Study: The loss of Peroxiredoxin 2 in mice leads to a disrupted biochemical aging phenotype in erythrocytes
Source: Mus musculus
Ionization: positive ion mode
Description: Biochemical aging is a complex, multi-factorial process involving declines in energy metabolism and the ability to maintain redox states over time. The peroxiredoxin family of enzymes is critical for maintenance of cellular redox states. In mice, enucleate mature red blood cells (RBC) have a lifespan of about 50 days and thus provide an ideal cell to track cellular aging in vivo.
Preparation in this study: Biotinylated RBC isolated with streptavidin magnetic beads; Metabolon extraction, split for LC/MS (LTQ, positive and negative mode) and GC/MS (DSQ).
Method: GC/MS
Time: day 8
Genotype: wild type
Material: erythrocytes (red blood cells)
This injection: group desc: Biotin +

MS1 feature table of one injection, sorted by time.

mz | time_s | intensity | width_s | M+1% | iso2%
328.0 | 1001 | 1.0e5 | 2 | - | -
218.9 | 1001 | 7.1e4 | 2 | - | -
265.0 | 1001 | 1.2e5 | 5 | - | -
192.6 | 1001 | 1.3e5 | 2 | - | -
131.1 | 1001 | 6.5e4 | 5 | - | -
428.8 | 1002 | 8.0e4 | 1 | - | -
339.6 | 1002 | 7.2e4 | 2 | - | -
221.1 | 1002 | 2.2e5 | 2 | - | -
75.2 | 1002 | 8.4e4 | 3 | - | -
72.2 | 1002 | 2.0e5 | 1 | - | -
340.2 | 1002 | 7.5e4 | 2 | - | -
503.2 | 1003 | 7.3e4 | 1 | - | -
134.2 | 1003 | 7.0e4 | 7 | - | -
97.0 | 1003 | 8.0e4 | 2 | - | -
178.2 | 1003 | 6.2e4 | 8 | - | -
266.3 | 1004 | 9.4e4 | 2 | - | -
95.3 | 1004 | 7.8e4 | 3 | - | -
284.1 | 1004 | 7.4e4 | 1 | - | -
179.2 | 1004 | 7.1e4 | 3 | - | -
135.1 | 1004 | 1.6e5 | 2 | 12 | -
190.2 | 1004 | 1.1e5 | 4 | - | -
204.8 | 1004 | 1.0e5 | 8 | - | -
77.1 | 1004 | 6.6e4 | 6 | - | -
222.2 | 1004 | 6.6e4 | 5 | - | -
343.1 | 1005 | 1.8e5 | 5 | - | -
264.7 | 1005 | 7.9e4 | 2 | - | -
146.3 | 1005 | 1.2e5 | 2 | - | -
431.2 | 1005 | 7.5e4 | 1 | - | -
430.1 | 1005 | 1.0e5 | 3 | - | -
249.1 | 1006 | 1.2e5 | 3 | - | -
329.1 | 1006 | 6.2e4 | 1 | - | -
115.1 | 1006 | 7.5e4 | 2 | - | -
71.3 | 1006 | 7.0e4 | 3 | - | -
202.9 | 1006 | 6.2e4 | 5 | - | -
356.1 | 1006 | 9.9e4 | 1 | - | -
266.1 | 1006 | 8.4e4 | 1 | - | -
428.7 | 1006 | 8.0e4 | 3 | - | -
78.0 | 1006 | 6.2e4 | 6 | - | -
121.1 | 1007 | 8.5e4 | 3 | - | -
344.1 | 1007 | 6.8e4 | 2 | - | -
399.1 | 1007 | 6.7e4 | 2 | - | -
415.0 | 1007 | 1.1e5 | 2 | - | -
194.1 | 1007 | 1.0e5 | 8 | - | -
205.3 | 1007 | 1.5e5 | 1 | - | -
401.1 | 1007 | 8.6e4 | 2 | - | -
146.5 | 1008 | 1.6e5 | 1 | - | -
266.6 | 1008 | 8.8e4 | 2 | - | -
431.2 | 1008 | 1.0e5 | 3 | - | -
52.1 | 1008 | 6.1e4 | 1 | - | -
356.6 | 1008 | 6.8e4 | 1 | - | -
204.3 | 1008 | 1.2e5 | 4 | - | -
250.9 | 1008 | 9.0e4 | 1 | - | -
205.7 | 1009 | 1.4e5 | 2 | - | -
339.6 | 1009 | 9.6e4 | 1 | - | -
197.4 | 1009 | 6.4e4 | 2 | - | -
163.1 | 1009 | 8.7e4 | 3 | - | -
279.0 | 1009 | 6.3e4 | 7 | - | -
179.0 | 1009 | 6.2e4 | 2 | - | -
340.6 | 1009 | 2.2e5 | 1 | - | -
179.2 | 1009 | 6.3e4 | 2 | - | -
280.4 | 1009 | 1.5e5 | 3 | - | -
117.0 | 1009 | 7.4e4 | 1 | - | -
103.0 | 1010 | 6.7e4 | 1 | - | -
326.2 | 1010 | 1.3e5 | 1 | - | -
267.5 | 1010 | 1.2e5 | 2 | - | -
132.4 | 1010 | 7.7e4 | 5 | - | -
339.1 | 1010 | 6.4e4 | 3 | - | -
415.1 | 1011 | 1.4e5 | 3 | - | -
279.5 | 1011 | 9.7e4 | 3 | - | -
295.2 | 1011 | 8.7e4 | 1 | - | -
77.0 | 1011 | 7.3e4 | 4 | - | -
205.0 | 1011 | 1.4e5 | 7 | - | -
269.1 | 1011 | 7.4e4 | 4 | - | -
176.3 | 1011 | 6.4e4 | 2 | - | -
134.0 | 1011 | 8.0e4 | 4 | - | -
266.3 | 1012 | 1.2e5 | 5 | - | -
177.1 | 1012 | 1.0e5 | 3 | - | -
354.9 | 1012 | 1.3e5 | 2 | - | -
264.8 | 1012 | 1.1e5 | 3 | - | -
86.6 | 1012 | 8.3e4 | 1 | - | -
340.0 | 1012 | 7.5e4 | 3 | - | -
205.5 | 1012 | 2.2e5 | 2 | - | -
190.6 | 1012 | 2.1e5 | 3 | - | -
430.2 | 1012 | 1.0e5 | 3 | - | -
162.8 | 1012 | 9.1e4 | 2 | - | -
431.2 | 1012 | 6.6e4 | 2 | - | -
280.0 | 1013 | 9.7e4 | 2 | - | -
220.4 | 1013 | 7.5e4 | 2 | - | -
96.8 | 1013 | 6.5e4 | 2 | - | -
146.6 | 1013 | 2.5e5 | 2 | - | -
250.3 | 1013 | 8.3e4 | 3 | - | -
203.1 | 1013 | 6.8e4 | 3 | - | -
268.1 | 1013 | 8.0e4 | 5 | - | -
149.2 | 1013 | 7.7e4 | 4 | - | -
103.0 | 1013 | 7.1e4 | 3 | - | -
401.1 | 1014 | 1.0e5 | 3 | - | -
269.1 | 1014 | 8.1e4 | 3 | - | -
96.9 | 1015 | 9.4e4 | 1 | - | -
132.1 | 1015 | 8.1e4 | 3 | - | -
266.1 | 1015 | 7.8e4 | 2 | - | -
265.1 | 1015 | 1.6e5 | 6 | - | -
279.3 | 1015 | 1.3e5 | 2 | - | -
429.1 | 1015 | 1.8e5 | 8 | - | -
342.8 | 1015 | 8.9e4 | 2 | - | -
327.6 | 1015 | 8.0e4 | 1 | - | -
280.2 | 1016 | 1.3e5 | 3 | - | -
293.2 | 1016 | 7.0e4 | 1 | - | -
147.8 | 1016 | 1.2e5 | 2 | - | -
400.7 | 1016 | 7.7e4 | 1 | - | -
326.1 | 1016 | 1.1e5 | 7 | - | -
131.1 | 1016 | 6.8e4 | 7 | - | -
72.3 | 1017 | 1.5e5 | 1 | - | -
340.5 | 1017 | 1.0e5 | 1 | - | -
91.1 | 1017 | 6.1e4 | 1 | - | -
59.1 | 1017 | 1.1e5 | 1 | - | -
489.3 | 1017 | 6.2e4 | 1 | - | -
222.2 | 1017 | 6.1e4 | 2 | - | -
253.1 | 1017 | 8.9e4 | 5 | - | -
96.4 | 1017 | 2.0e5 | 2 | - | -
205.4 | 1018 | 1.5e5 | 5 | - | -
219.2 | 1018 | 8.3e4 | 6 | - | -
279.6 | 1018 | 7.2e4 | 2 | - | -
146.4 | 1018 | 1.5e5 | 2 | - | -
105.1 | 1018 | 7.8e4 | 3 | - | -
399.0 | 1018 | 6.5e4 | 3 | 41 | -
165.1 | 1018 | 6.4e4 | 4 | - | -
195.2 | 1018 | 7.4e4 | 3 | - | -
339.2 | 1018 | 7.0e4 | 4 | - | -
340.0 | 1019 | 7.2e4 | 1 | - | -
327.2 | 1019 | 1.3e5 | 4 | - | -
96.9 | 1019 | 7.7e4 | 1 | - | -
204.6 | 1019 | 1.2e5 | 5 | - | -
75.4 | 1019 | 7.5e4 | 1 | - | -
121.0 | 1020 | 6.9e4 | 2 | - | -
416.1 | 1020 | 6.8e4 | 2 | - | -
295.1 | 1020 | 6.2e4 | 3 | - | -
55.1 | 1020 | 8.2e4 | 2 | - | -
189.2 | 1021 | 7.1e4 | 6 | - | -
132.8 | 1021 | 1.9e5 | 4 | - | -
249.0 | 1021 | 1.2e5 | 2 | - | -
278.7 | 1021 | 8.8e4 | 2 | - | -
57.1 | 1021 | 7.7e4 | 1 | - | -
222.1 | 1021 | 7.5e4 | 1 | - | -
177.1 | 1021 | 1.4e5 | 2 | - | -
338.8 | 1021 | 8.0e4 | 3 | - | -
71.4 | 1021 | 7.6e4 | 2 | - | -
268.2 | 1021 | 8.2e4 | 3 | - | -
415.0 | 1021 | 8.0e4 | 3 | - | -
220.6 | 1022 | 6.3e4 | 7 | - | -
280.3 | 1022 | 1.2e5 | 2 | - | -
324.7 | 1022 | 8.6e4 | 1 | - | -
149.1 | 1023 | 1.2e5 | 2 | 19 | -
250.0 | 1023 | 6.8e4 | 3 | - | -
203.1 | 1023 | 6.2e4 | 2 | - | -
219.2 | 1023 | 6.2e4 | 2 | - | -
345.0 | 1023 | 7.2e4 | 1 | - | -
161.1 | 1023 | 6.1e4 | 1 | - | -
266.3 | 1023 | 8.7e4 | 5 | - | -
295.4 | 1023 | 6.1e4 | 2 | - | -
429.9 | 1023 | 6.1e4 | 5 | - | -
134.1 | 1023 | 6.1e4 | 9 | - | -
95.6 | 1024 | 1.5e5 | 1 | - | -
400.7 | 1024 | 7.2e4 | 2 | - | -
343.1 | 1024 | 1.7e5 | 12 | 23 | -
119.1 | 1024 | 1.1e5 | 4 | - | -
251.0 | 1024 | 9.6e4 | 1 | - | -
279.5 | 1024 | 8.9e4 | 4 | - | -
285.2 | 1024 | 6.9e4 | 1 | - | -
77.1 | 1024 | 6.9e4 | 5 | - | -
338.6 | 1024 | 6.2e4 | 1 | - | -
251.1 | 1025 | 9.4e4 | 4 | - | -
205.2 | 1025 | 1.8e5 | 3 | - | -
179.1 | 1025 | 7.3e4 | 7 | - | -
430.2 | 1025 | 1.2e5 | 2 | - | -
431.2 | 1025 | 8.3e4 | 3 | - | -
324.6 | 1025 | 1.0e5 | 3 | - | -
416.1 | 1025 | 9.8e4 | 1 | 42 | -
203.2 | 1025 | 7.5e4 | 2 | - | -
279.9 | 1026 | 1.2e5 | 4 | - | -
135.0 | 1026 | 1.1e5 | 2 | - | -
204.5 | 1026 | 1.1e5 | 4 | - | -
328.2 | 1026 | 7.1e4 | 4 | - | -
284.2 | 1026 | 6.3e4 | 8 | - | -
205.7 | 1026 | 1.7e5 | 2 | - | -
146.5 | 1026 | 8.7e4 | 2 | - | -
117.1 | 1026 | 7.4e4 | 3 | - | -
210.1 | 1026 | 7.0e4 | 3 | - | -
340.0 | 1026 | 1.1e5 | 6 | - | -
135.3 | 1026 | 6.4e4 | 2 | - | -
71.9 | 1027 | 8.9e4 | 1 | - | -
197.2 | 1027 | 8.2e4 | 5 | - | -
354.7 | 1027 | 7.2e4 | 2 | - | -
329.0 | 1027 | 8.2e4 | 2 | - | -
401.2 | 1027 | 8.8e4 | 2 | - | -
56.4 | 1027 | 7.9e4 | 2 | - | -
194.2 | 1028 | 8.9e4 | 2 | - | -
219.2 | 1028 | 6.4e4 | 2 | - | -
95.4 | 1028 | 8.8e4 | 2 | - | -
148.9 | 1029 | 9.9e4 | 3 | - | -
161.0 | 1029 | 9.2e4 | 1 | - | -
